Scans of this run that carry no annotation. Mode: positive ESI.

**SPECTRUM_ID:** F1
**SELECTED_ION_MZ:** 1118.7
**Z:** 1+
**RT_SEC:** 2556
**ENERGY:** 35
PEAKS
604.4 : 0.50
761.6 : 0.19
775.8 : 0.53
776.6 : 0.23
876.7 : 1.00
910.6 : 0.50
924.4 : 0.82
1013.6 : 0.40
1082.9 : 0.56
1091.7 : 0.69

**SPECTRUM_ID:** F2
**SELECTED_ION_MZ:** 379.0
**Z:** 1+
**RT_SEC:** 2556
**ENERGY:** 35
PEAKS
310.0 : 0.30
311.0 : 1.00

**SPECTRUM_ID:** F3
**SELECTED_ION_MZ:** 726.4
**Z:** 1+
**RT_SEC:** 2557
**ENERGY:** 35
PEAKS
265.3 : 0.07
287.4 : 0.05
292.0 : 0.04
313.3 : 0.04
333.3 : 0.09
337.6 : 0.07
404.1 : 0.06
425.4 : 0.04
486.4 : 0.05
496.6 : 0.10
503.1 : 0.05
513.5 : 0.16
517.5 : 0.08
554.5 : 0.10
590.0 : 0.04
608.2 : 1.00
609.3 : 0.94
610.5 : 0.05
613.4 : 0.18
614.5 : 0.07
627.5 : 0.18
639.2 : 0.07
644.6 : 0.04
685.7 : 0.09
693.3 : 0.04
703.3 : 0.05
707.4 : 0.42
712.5 : 0.06

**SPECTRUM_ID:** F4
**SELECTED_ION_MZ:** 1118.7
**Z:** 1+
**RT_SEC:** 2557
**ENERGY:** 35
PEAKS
558.4 : 0.09
654.2 : 0.26
663.6 : 0.48
682.3 : 0.14
763.8 : 1.00
845.0 : 0.06
879.6 : 0.17
906.7 : 0.93
910.8 : 0.49
988.6 : 0.56
1083.0 : 0.30
1091.8 : 0.24

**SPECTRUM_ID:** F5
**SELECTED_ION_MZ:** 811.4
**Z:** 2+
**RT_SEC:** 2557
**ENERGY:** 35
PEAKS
665.8 : 0.06
666.6 : 0.08
680.1 : 0.47
681.0 : 0.11
722.4 : 0.05
723.0 : 0.10
727.6 : 0.03
728.5 : 0.03
736.7 : 1.00
737.4 : 0.21
788.2 : 0.21
788.9 : 0.04
793.4 : 0.06
794.2 : 0.04
801.7 : 0.03
1065.6 : 0.06
1066.7 : 0.06
1164.5 : 0.12
1165.5 : 0.09
1166.5 : 0.05
1221.6 : 0.04
1222.6 : 0.08

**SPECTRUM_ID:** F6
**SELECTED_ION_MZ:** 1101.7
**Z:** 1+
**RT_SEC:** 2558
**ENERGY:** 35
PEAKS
339.3 : 0.04
357.2 : 0.03
391.4 : 0.04
485.3 : 0.21
486.2 : 0.07
504.3 : 0.05
536.3 : 0.04
607.2 : 0.08
647.4 : 0.30
665.3 : 1.00
745.4 : 0.04
891.4 : 0.06
892.5 : 0.07
988.4 : 0.04
1043.3 : 0.18
1073.5 : 0.03
1083.6 : 0.33

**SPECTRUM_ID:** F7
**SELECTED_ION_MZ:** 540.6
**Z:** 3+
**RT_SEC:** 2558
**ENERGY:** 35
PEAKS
247.2 : 0.27
248.3 : 0.16
327.2 : 1.00
340.3 : 0.20
358.0 : 0.10
414.3 : 0.32
427.2 : 0.17
441.3 : 0.26
447.3 : 0.27
453.7 : 0.92
482.1 : 0.19
485.6 : 0.63
492.1 : 0.82
497.0 : 0.81
522.4 : 0.17
523.5 : 0.18
540.6 : 0.30
791.7 : 0.10

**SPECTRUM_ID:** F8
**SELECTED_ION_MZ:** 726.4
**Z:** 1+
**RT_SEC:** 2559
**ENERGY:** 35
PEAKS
365.4 : 0.07
389.9 : 0.06
400.0 : 0.09
427.2 : 0.06
461.8 : 0.08
464.0 : 0.04
511.5 : 0.06
514.3 : 0.17
516.7 : 0.14
563.4 : 0.06
568.8 : 0.05
579.6 : 0.05
597.3 : 0.06
608.4 : 1.00
609.4 : 0.64
610.3 : 0.08
613.2 : 0.16
626.5 : 0.06
627.5 : 0.28
653.1 : 0.11
658.2 : 0.07
680.5 : 0.04
681.3 : 0.06
682.1 : 0.12
684.5 : 0.07
689.1 : 0.04
690.6 : 0.14
707.3 : 0.16

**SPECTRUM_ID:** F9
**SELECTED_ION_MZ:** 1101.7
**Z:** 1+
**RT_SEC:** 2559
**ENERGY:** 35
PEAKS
339.3 : 0.04
372.2 : 0.03
485.3 : 0.21
486.2 : 0.07
504.4 : 0.04
607.3 : 0.09
647.3 : 0.34
665.2 : 1.00
891.4 : 0.08
892.3 : 0.06
970.6 : 0.05
988.5 : 0.04
1043.4 : 0.21
1073.5 : 0.03
1083.5 : 0.39

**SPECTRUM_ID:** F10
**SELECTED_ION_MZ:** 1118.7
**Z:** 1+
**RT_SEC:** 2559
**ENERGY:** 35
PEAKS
607.1 : 0.32
682.1 : 0.29
763.2 : 0.54
775.6 : 0.35
879.8 : 0.24
908.7 : 0.10
942.6 : 0.24
1091.8 : 1.00
1102.1 : 0.14

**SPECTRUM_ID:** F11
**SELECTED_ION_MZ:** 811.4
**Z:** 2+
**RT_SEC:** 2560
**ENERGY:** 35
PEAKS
666.2 : 0.12
680.1 : 0.51
681.1 : 0.09
722.6 : 0.11
736.6 : 1.00
737.5 : 0.21
788.1 : 0.17
792.7 : 0.04
793.6 : 0.06
794.3 : 0.03
801.7 : 0.05
994.5 : 0.04
1065.5 : 0.06
1066.5 : 0.05
1164.6 : 0.17
1165.6 : 0.12
1166.6 : 0.04
1221.6 : 0.05
1222.7 : 0.04

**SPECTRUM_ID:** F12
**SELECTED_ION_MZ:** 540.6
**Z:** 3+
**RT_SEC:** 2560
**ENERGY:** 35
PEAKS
232.1 : 0.08
283.3 : 0.14
326.9 : 0.15
333.0 : 0.07
369.3 : 0.13
434.4 : 0.15
441.2 : 0.10
480.2 : 0.10
491.4 : 0.10
492.5 : 0.05
523.2 : 0.36
679.9 : 0.15
736.7 : 1.00

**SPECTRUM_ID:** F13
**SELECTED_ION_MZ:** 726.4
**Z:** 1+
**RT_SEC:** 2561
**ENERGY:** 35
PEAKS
295.4 : 0.08
298.8 : 0.06
353.1 : 0.06
380.0 : 0.08
395.2 : 0.08
473.1 : 0.08
488.5 : 0.14
510.1 : 0.07
514.4 : 0.06
541.6 : 0.06
563.3 : 0.21
564.0 : 0.17
591.4 : 0.07
608.3 : 0.63
609.2 : 1.00
612.2 : 0.05
613.3 : 0.41
614.3 : 0.08
624.1 : 0.07
627.2 : 0.25
628.2 : 0.06
654.9 : 0.08
685.4 : 0.37
690.3 : 0.08
695.9 : 0.18
702.5 : 0.13
707.6 : 0.26
708.5 : 0.27

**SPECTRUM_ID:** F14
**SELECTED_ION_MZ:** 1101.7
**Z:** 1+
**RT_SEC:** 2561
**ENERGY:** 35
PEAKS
372.2 : 0.03
485.3 : 0.12
486.3 : 0.07
504.2 : 0.03
598.3 : 0.04
607.3 : 0.06
647.3 : 0.29
665.3 : 1.00
834.3 : 0.03
891.5 : 0.06
892.4 : 0.06
970.4 : 0.07
1043.4 : 0.20
1073.6 : 0.03
1083.7 : 0.26

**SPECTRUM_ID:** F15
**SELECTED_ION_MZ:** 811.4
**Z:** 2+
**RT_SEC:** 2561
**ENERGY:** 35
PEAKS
666.2 : 0.12
679.8 : 0.17
680.6 : 0.39
722.4 : 0.05
723.0 : 0.10
727.6 : 0.03
728.4 : 0.03
736.7 : 1.00
737.5 : 0.24
788.2 : 0.12
789.0 : 0.06
793.7 : 0.09
801.9 : 0.04
994.5 : 0.03
1065.5 : 0.05
1066.5 : 0.05
1164.5 : 0.12
1165.6 : 0.14
1166.6 : 0.03
1221.6 : 0.05
1222.6 : 0.08

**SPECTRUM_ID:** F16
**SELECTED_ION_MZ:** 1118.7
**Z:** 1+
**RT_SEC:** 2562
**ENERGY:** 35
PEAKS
342.0 : 0.20
729.7 : 0.30
732.4 : 0.08
821.2 : 0.11
908.2 : 0.24
942.3 : 0.13
962.3 : 0.22
990.5 : 0.14
1007.3 : 0.26
1033.6 : 0.16
1035.0 : 0.28
1046.0 : 0.34
1056.1 : 0.15
1091.6 : 1.00
1100.5 : 0.19

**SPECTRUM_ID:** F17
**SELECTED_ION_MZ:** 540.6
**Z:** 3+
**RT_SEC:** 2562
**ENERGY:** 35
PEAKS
159.4 : 0.16
167.0 : 0.11
257.3 : 0.11
263.1 : 0.10
311.3 : 0.07
327.3 : 0.42
346.4 : 0.35
369.7 : 0.32
397.8 : 1.00
403.3 : 0.07
466.5 : 0.06
508.8 : 0.15
512.2 : 0.26
512.9 : 0.33
516.5 : 0.27
522.6 : 0.38
524.1 : 0.07
566.2 : 0.07
608.2 : 0.05
736.4 : 0.25
808.0 : 0.24
813.7 : 0.19

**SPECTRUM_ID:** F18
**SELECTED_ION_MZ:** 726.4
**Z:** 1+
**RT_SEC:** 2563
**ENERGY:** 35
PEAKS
244.0 : 0.07
359.8 : 0.11
362.2 : 0.05
399.4 : 0.08
427.3 : 0.07
432.1 : 0.09
443.1 : 0.12
449.2 : 0.07
514.4 : 0.05
527.3 : 0.11
543.2 : 0.11
547.6 : 0.08
563.2 : 0.10
564.4 : 0.13
568.3 : 0.07
608.4 : 1.00
609.2 : 0.86
609.9 : 0.05
612.3 : 0.09
614.8 : 0.06
627.5 : 0.55
634.5 : 0.05
671.5 : 0.04
683.9 : 0.13
684.6 : 0.05
707.0 : 0.09
708.0 : 0.07
708.6 : 0.09

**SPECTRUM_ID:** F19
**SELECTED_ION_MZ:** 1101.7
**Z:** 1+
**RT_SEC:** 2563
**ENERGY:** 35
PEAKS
339.2 : 0.04
485.4 : 0.17
486.4 : 0.06
504.2 : 0.05
514.4 : 0.03
607.2 : 0.10
647.3 : 0.36
665.2 : 1.00
745.3 : 0.04
891.4 : 0.06
892.4 : 0.06
970.5 : 0.06
988.4 : 0.04
1043.6 : 0.18
1083.6 : 0.29

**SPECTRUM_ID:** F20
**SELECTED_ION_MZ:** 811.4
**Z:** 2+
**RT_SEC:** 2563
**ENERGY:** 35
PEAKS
308.2 : 0.04
665.8 : 0.06
666.5 : 0.14
680.1 : 0.44
681.0 : 0.16
722.7 : 0.16
723.4 : 0.05
736.7 : 1.00
737.6 : 0.24
787.8 : 0.04
788.5 : 0.21
793.6 : 0.12
1065.5 : 0.04
1066.5 : 0.08
1164.6 : 0.12
1165.6 : 0.16
1166.6 : 0.05
1221.6 : 0.05
1222.5 : 0.07

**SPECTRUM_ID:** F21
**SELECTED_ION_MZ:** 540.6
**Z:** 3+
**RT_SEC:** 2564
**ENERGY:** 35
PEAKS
195.5 : 0.36
232.0 : 0.19
253.0 : 0.30
266.4 : 0.11
308.5 : 0.33
309.5 : 0.41
327.1 : 0.37
340.3 : 0.11
372.0 : 0.23
382.1 : 0.12
398.1 : 0.11
425.8 : 0.58
442.7 : 0.48
445.2 : 0.29
450.4 : 0.19
452.0 : 0.76
462.3 : 0.13
473.0 : 0.20
481.2 : 0.71
496.2 : 0.49
497.0 : 0.21
504.4 : 0.60
509.3 : 0.18
512.5 : 0.34
522.5 : 0.48
523.3 : 0.53
528.6 : 0.21
680.0 : 1.00

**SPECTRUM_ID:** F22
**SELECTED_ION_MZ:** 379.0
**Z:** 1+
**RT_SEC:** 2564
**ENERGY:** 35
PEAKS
310.0 : 0.30
311.0 : 1.00

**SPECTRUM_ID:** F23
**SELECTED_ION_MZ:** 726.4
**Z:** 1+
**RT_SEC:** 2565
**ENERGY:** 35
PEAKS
316.8 : 0.04
391.5 : 0.16
411.5 : 0.04
418.5 : 0.06
445.1 : 0.05
508.2 : 0.08
545.2 : 0.09
546.4 : 0.08
563.1 : 0.17
601.5 : 0.08
608.3 : 1.00
609.2 : 0.71
609.9 : 0.06
612.3 : 0.18
613.9 : 0.08
625.3 : 0.05
627.5 : 0.21
628.3 : 0.17
645.8 : 0.10
651.7 : 0.05
654.6 : 0.05
656.8 : 0.08
665.2 : 0.17
685.6 : 0.11
689.5 : 0.08
690.5 : 0.08
707.4 : 0.12
708.4 : 0.30

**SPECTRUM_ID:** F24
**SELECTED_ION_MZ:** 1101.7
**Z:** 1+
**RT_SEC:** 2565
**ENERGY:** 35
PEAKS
339.1 : 0.05
485.3 : 0.16
486.3 : 0.13
504.3 : 0.06
607.3 : 0.11
632.4 : 0.04
647.2 : 0.25
665.4 : 1.00
745.2 : 0.04
891.6 : 0.07
892.5 : 0.05
970.4 : 0.06
988.5 : 0.05
1043.5 : 0.19
1083.6 : 0.31

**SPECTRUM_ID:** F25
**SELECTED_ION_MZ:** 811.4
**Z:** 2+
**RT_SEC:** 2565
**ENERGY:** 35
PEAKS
666.1 : 0.13
680.1 : 0.49
681.0 : 0.09
722.7 : 0.12
727.6 : 0.04
736.6 : 1.00
737.4 : 0.18
788.1 : 0.19
788.9 : 0.06
793.2 : 0.08
794.1 : 0.05
801.7 : 0.04
994.4 : 0.04
1065.5 : 0.07
1066.5 : 0.05
1164.6 : 0.17
1165.6 : 0.10
1221.6 : 0.07
1222.6 : 0.05

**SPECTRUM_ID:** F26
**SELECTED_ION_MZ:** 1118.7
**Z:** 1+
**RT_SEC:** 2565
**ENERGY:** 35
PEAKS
453.3 : 0.13
610.6 : 0.59
666.0 : 0.14
720.2 : 0.23
722.5 : 0.67
865.6 : 0.28
877.9 : 0.21
910.5 : 0.53
948.7 : 0.56
962.3 : 0.27
987.6 : 0.40
992.7 : 0.50
1048.9 : 0.18
1059.3 : 0.23
1091.6 : 1.00
1100.8 : 0.20

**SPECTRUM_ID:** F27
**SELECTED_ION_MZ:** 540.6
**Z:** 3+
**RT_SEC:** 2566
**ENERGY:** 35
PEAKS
286.0 : 0.05
338.3 : 0.03
404.7 : 0.05
422.2 : 0.05
453.4 : 0.03
472.8 : 0.06
481.9 : 0.08
484.2 : 0.10
486.5 : 0.06
491.5 : 0.14
495.3 : 0.03
496.7 : 0.09
497.3 : 0.04
509.6 : 0.17
512.3 : 0.04
523.1 : 0.16
736.4 : 1.00
937.4 : 0.04
1193.6 : 0.03

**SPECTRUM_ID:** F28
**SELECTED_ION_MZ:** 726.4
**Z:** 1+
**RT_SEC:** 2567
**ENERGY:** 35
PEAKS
232.0 : 0.07
308.5 : 0.11
377.4 : 0.08
399.2 : 0.09
400.4 : 0.10
447.3 : 0.11
498.2 : 0.08
511.2 : 0.07
514.4 : 0.10
546.3 : 0.15
560.4 : 0.14
563.2 : 0.10
564.2 : 0.41
583.5 : 0.12
604.3 : 0.16
608.3 : 1.00
609.3 : 0.64
613.4 : 0.21
625.3 : 0.17
627.4 : 0.29
628.2 : 0.19
648.7 : 0.07
667.2 : 0.09
685.5 : 0.09
689.2 : 0.12
703.5 : 0.11
707.3 : 0.40
708.4 : 0.16

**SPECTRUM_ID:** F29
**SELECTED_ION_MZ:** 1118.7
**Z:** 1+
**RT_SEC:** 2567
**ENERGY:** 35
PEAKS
593.9 : 0.32
653.5 : 0.36
666.3 : 0.13
815.0 : 0.11
877.5 : 1.00
934.7 : 0.11
1054.9 : 0.08
1090.6 : 0.20
1091.6 : 0.31

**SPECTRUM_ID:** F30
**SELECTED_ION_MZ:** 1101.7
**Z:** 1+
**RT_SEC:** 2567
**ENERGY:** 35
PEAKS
339.2 : 0.05
391.3 : 0.03
485.3 : 0.16
486.2 : 0.07
504.4 : 0.04
607.2 : 0.10
647.3 : 0.25
665.2 : 1.00
745.2 : 0.03
891.7 : 0.08
970.5 : 0.05
1043.4 : 0.17
1083.7 : 0.30

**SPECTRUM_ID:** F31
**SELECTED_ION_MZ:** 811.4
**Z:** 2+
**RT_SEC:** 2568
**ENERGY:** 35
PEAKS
308.2 : 0.04
666.3 : 0.11
680.1 : 0.50
680.9 : 0.09
681.5 : 0.03
722.7 : 0.12
728.0 : 0.06
736.7 : 1.00
737.5 : 0.21
788.3 : 0.21
789.3 : 0.03
793.3 : 0.10
794.1 : 0.05
801.8 : 0.04
994.5 : 0.05
1065.5 : 0.06
1066.6 : 0.05
1164.5 : 0.12
1165.6 : 0.14
1221.6 : 0.06
1222.6 : 0.04

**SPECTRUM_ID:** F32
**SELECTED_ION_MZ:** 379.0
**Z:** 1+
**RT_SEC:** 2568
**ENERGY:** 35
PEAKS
310.0 : 0.34
310.9 : 1.00

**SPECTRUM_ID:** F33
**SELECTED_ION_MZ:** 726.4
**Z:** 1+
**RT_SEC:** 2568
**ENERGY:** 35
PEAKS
234.3 : 0.08
252.0 : 0.12
279.7 : 0.07
389.4 : 0.09
399.2 : 0.05
431.3 : 0.05
432.5 : 0.06
465.3 : 0.06
479.3 : 0.13
563.2 : 0.04
564.1 : 0.06
608.4 : 0.52
609.3 : 1.00
612.6 : 0.16
613.6 : 0.15
625.5 : 0.21
626.9 : 0.13
627.5 : 0.10
628.6 : 0.06
639.3 : 0.13
640.3 : 0.06
647.7 : 0.07
658.6 : 0.09
672.2 : 0.11
685.3 : 0.05
686.2 : 0.05
707.4 : 0.14
708.4 : 0.23

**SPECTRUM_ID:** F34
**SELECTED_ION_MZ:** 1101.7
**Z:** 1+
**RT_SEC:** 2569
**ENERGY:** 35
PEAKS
339.2 : 0.06
391.3 : 0.04
485.4 : 0.17
486.4 : 0.08
504.1 : 0.04
607.3 : 0.10
632.3 : 0.04
647.4 : 0.34
665.3 : 1.00
745.3 : 0.04
891.5 : 0.08
892.5 : 0.07
970.6 : 0.05
988.4 : 0.04
1043.0 : 0.04
1043.6 : 0.08
1083.5 : 0.27

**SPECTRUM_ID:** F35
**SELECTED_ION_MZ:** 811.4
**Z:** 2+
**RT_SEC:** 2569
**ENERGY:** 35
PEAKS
665.9 : 0.05
666.5 : 0.10
680.1 : 0.49
680.9 : 0.08
722.4 : 0.04
723.1 : 0.08
727.7 : 0.04
736.6 : 1.00
737.5 : 0.17
788.2 : 0.16
793.2 : 0.05
794.0 : 0.06
801.7 : 0.03
994.4 : 0.04
1065.5 : 0.07
1066.5 : 0.05
1164.5 : 0.16
1165.6 : 0.11
1221.6 : 0.06
1222.6 : 0.04

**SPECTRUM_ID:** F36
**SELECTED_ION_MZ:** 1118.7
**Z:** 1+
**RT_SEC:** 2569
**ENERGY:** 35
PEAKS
485.3 : 0.15
665.1 : 0.42
668.0 : 0.88
721.4 : 0.15
910.1 : 0.32
1023.7 : 0.17
1055.3 : 0.21
1091.2 : 0.76
1100.7 : 1.00

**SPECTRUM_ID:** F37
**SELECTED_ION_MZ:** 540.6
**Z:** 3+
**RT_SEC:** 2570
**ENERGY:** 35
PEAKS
227.4 : 0.46
232.0 : 0.22
329.3 : 0.79
340.5 : 0.21
352.5 : 0.22
358.4 : 0.50
366.4 : 0.37
367.5 : 0.37
392.3 : 0.33
398.2 : 0.59
407.3 : 0.22
408.6 : 0.43
409.5 : 0.22
426.2 : 0.26
441.4 : 0.32
448.3 : 0.59
461.3 : 0.19
466.6 : 0.30
478.8 : 1.00
481.4 : 0.38
485.4 : 0.33
509.6 : 0.84
513.3 : 0.48
522.9 : 0.94
524.3 : 0.32
525.1 : 0.74
531.0 : 0.29
736.4 : 0.24

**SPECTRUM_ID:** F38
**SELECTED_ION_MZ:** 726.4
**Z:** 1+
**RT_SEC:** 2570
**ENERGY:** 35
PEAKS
295.0 : 0.15
318.3 : 0.08
356.4 : 0.09
455.3 : 0.14
467.5 : 0.13
468.3 : 0.10
505.8 : 0.16
513.3 : 0.08
528.3 : 0.16
563.1 : 0.18
564.2 : 0.15
585.5 : 0.13
608.5 : 1.00
609.4 : 0.86
613.5 : 0.16
627.5 : 0.09
628.4 : 0.13
640.2 : 0.10
642.6 : 0.11
665.5 : 0.08
680.6 : 0.17
685.6 : 0.13
693.3 : 0.09
694.6 : 0.08
703.4 : 0.21
707.5 : 0.48
708.4 : 0.30
709.8 : 0.12

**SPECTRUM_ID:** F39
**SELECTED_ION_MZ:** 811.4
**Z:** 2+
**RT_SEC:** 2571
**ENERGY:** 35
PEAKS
308.4 : 0.03
666.2 : 0.17
680.1 : 0.73
681.0 : 0.09
722.7 : 0.19
723.4 : 0.04
727.9 : 0.07
736.3 : 0.59
737.0 : 1.00
738.0 : 0.05
788.3 : 0.18
789.0 : 0.05
793.2 : 0.04
793.9 : 0.07
794.5 : 0.04
801.8 : 0.05
994.6 : 0.04
995.6 : 0.04
1065.5 : 0.09
1066.5 : 0.06
1164.6 : 0.19
1165.6 : 0.18
1166.7 : 0.05
1221.5 : 0.07
1222.5 : 0.07

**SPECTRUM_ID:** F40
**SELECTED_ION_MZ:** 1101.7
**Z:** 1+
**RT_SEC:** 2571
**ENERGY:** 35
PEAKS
339.4 : 0.05
372.3 : 0.03
485.2 : 0.19
486.1 : 0.09
598.3 : 0.04
607.3 : 0.07
632.5 : 0.03
647.3 : 0.28
665.2 : 1.00
745.4 : 0.03
891.4 : 0.07
892.3 : 0.05
970.6 : 0.06
1042.9 : 0.03
1043.5 : 0.14
1073.4 : 0.04
1083.6 : 0.32

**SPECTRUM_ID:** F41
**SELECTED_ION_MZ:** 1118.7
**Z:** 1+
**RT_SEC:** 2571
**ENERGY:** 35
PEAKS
341.4 : 0.11
763.6 : 0.75
946.6 : 0.56
989.6 : 0.13
1000.6 : 0.38
1008.5 : 1.00
1047.3 : 0.13
1092.0 : 0.37

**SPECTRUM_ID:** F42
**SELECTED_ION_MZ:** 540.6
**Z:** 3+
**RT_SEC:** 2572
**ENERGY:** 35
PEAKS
177.1 : 0.19
207.2 : 0.07
264.1 : 0.18
281.3 : 0.28
283.4 : 0.65
309.0 : 0.22
339.4 : 0.40
355.5 : 0.28
356.9 : 0.24
373.2 : 0.29
407.5 : 0.57
409.2 : 0.16
424.4 : 0.09
481.2 : 0.25
482.9 : 1.00
484.0 : 0.18
495.1 : 0.38
512.0 : 0.38
514.4 : 0.25
522.7 : 0.84
523.4 : 0.43
657.5 : 0.52
736.1 : 0.78

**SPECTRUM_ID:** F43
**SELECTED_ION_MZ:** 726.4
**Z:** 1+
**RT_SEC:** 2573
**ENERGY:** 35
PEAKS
280.3 : 0.07
313.4 : 0.08
319.7 : 0.05
322.9 : 0.06
443.2 : 0.05
455.3 : 0.07
476.4 : 0.06
489.2 : 0.09
514.5 : 0.14
538.3 : 0.06
546.2 : 0.09
562.9 : 0.34
568.2 : 0.12
576.4 : 0.05
607.1 : 0.10
608.4 : 0.79
609.5 : 1.00
613.5 : 0.12
627.3 : 0.10
628.1 : 0.15
649.2 : 0.04
665.5 : 0.20
673.3 : 0.06
698.1 : 0.13
707.5 : 0.33
708.4 : 0.26
709.5 : 0.08
726.2 : 0.08

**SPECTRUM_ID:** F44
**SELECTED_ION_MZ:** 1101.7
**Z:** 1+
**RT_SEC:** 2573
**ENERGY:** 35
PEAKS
339.1 : 0.05
391.2 : 0.03
485.3 : 0.17
486.3 : 0.05
504.3 : 0.05
514.2 : 0.03
607.2 : 0.10
647.2 : 0.31
665.3 : 1.00
745.3 : 0.03
891.4 : 0.07
892.3 : 0.04
970.4 : 0.06
988.4 : 0.03
1043.3 : 0.17
1073.3 : 0.03
1083.6 : 0.31

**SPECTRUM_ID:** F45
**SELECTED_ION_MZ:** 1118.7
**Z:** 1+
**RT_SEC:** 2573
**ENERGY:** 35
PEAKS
666.7 : 0.84
962.6 : 0.34
993.1 : 1.00
1068.6 : 0.17
1091.5 : 0.79
1100.8 : 0.91

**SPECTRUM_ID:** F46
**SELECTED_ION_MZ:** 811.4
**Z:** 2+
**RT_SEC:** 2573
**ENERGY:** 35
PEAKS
666.2 : 0.14
667.0 : 0.04
680.2 : 0.60
681.0 : 0.10
722.8 : 0.15
728.0 : 0.08
736.7 : 1.00
737.4 : 0.24
788.3 : 0.18
789.1 : 0.05
793.6 : 0.09
801.9 : 0.04
1065.5 : 0.07
1066.5 : 0.05
1164.6 : 0.12
1165.6 : 0.18
1166.6 : 0.04
1221.5 : 0.04
1222.6 : 0.07

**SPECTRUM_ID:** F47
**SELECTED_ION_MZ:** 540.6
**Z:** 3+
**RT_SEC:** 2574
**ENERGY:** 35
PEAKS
192.4 : 0.44
280.9 : 0.20
297.5 : 0.09
298.6 : 0.17
327.5 : 0.81
366.2 : 0.20
391.4 : 0.22
410.3 : 0.22
427.0 : 0.11
441.2 : 0.26
445.4 : 0.73
447.5 : 0.26
508.6 : 1.00
512.1 : 0.50
522.4 : 0.16
527.2 : 0.25
532.3 : 0.22
581.4 : 0.41
679.9 : 0.54
737.1 : 0.68

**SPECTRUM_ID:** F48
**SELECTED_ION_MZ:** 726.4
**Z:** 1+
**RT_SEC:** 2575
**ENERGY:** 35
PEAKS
265.2 : 0.09
277.7 : 0.10
283.8 : 0.09
371.4 : 0.04
452.3 : 0.06
487.2 : 0.12
496.6 : 0.05
516.2 : 0.11
531.4 : 0.04
541.8 : 0.03
545.3 : 0.11
546.3 : 0.05
563.2 : 0.09
564.2 : 0.07
577.7 : 0.04
578.8 : 0.06
584.5 : 0.05
608.5 : 0.36
609.4 : 1.00
613.2 : 0.08
628.6 : 0.18
662.6 : 0.08
665.6 : 0.13
666.6 : 0.03
679.3 : 0.09
684.3 : 0.05
707.4 : 0.27
708.4 : 0.15

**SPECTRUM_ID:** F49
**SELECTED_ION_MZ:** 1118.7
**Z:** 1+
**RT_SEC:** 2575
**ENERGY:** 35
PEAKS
331.3 : 0.48
674.4 : 0.24
688.1 : 0.50
699.5 : 0.31
734.8 : 0.12
948.6 : 0.43
1060.1 : 0.96
1074.8 : 1.00
1075.7 : 0.11
1091.9 : 0.57
1100.6 : 0.82

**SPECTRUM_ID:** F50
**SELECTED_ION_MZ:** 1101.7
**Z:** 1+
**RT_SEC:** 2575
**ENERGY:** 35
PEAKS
339.2 : 0.06
391.4 : 0.04
485.3 : 0.21
486.4 : 0.08
504.4 : 0.04
514.4 : 0.03
598.3 : 0.04
607.3 : 0.10
632.4 : 0.04
647.3 : 0.35
665.3 : 1.00
745.4 : 0.04
891.4 : 0.09
892.4 : 0.04
970.5 : 0.06
988.5 : 0.04
1043.5 : 0.21
1083.6 : 0.33

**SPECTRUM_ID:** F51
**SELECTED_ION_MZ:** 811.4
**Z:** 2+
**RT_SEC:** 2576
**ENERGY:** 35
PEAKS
666.1 : 0.13
680.1 : 0.49
681.0 : 0.08
722.7 : 0.11
736.6 : 1.00
737.5 : 0.18
787.8 : 0.08
788.6 : 0.11
793.2 : 0.06
794.0 : 0.04
801.8 : 0.03
994.5 : 0.04
1065.5 : 0.09
1066.6 : 0.04
1164.6 : 0.12
1165.6 : 0.10
1166.5 : 0.04
1221.6 : 0.06
1222.6 : 0.04
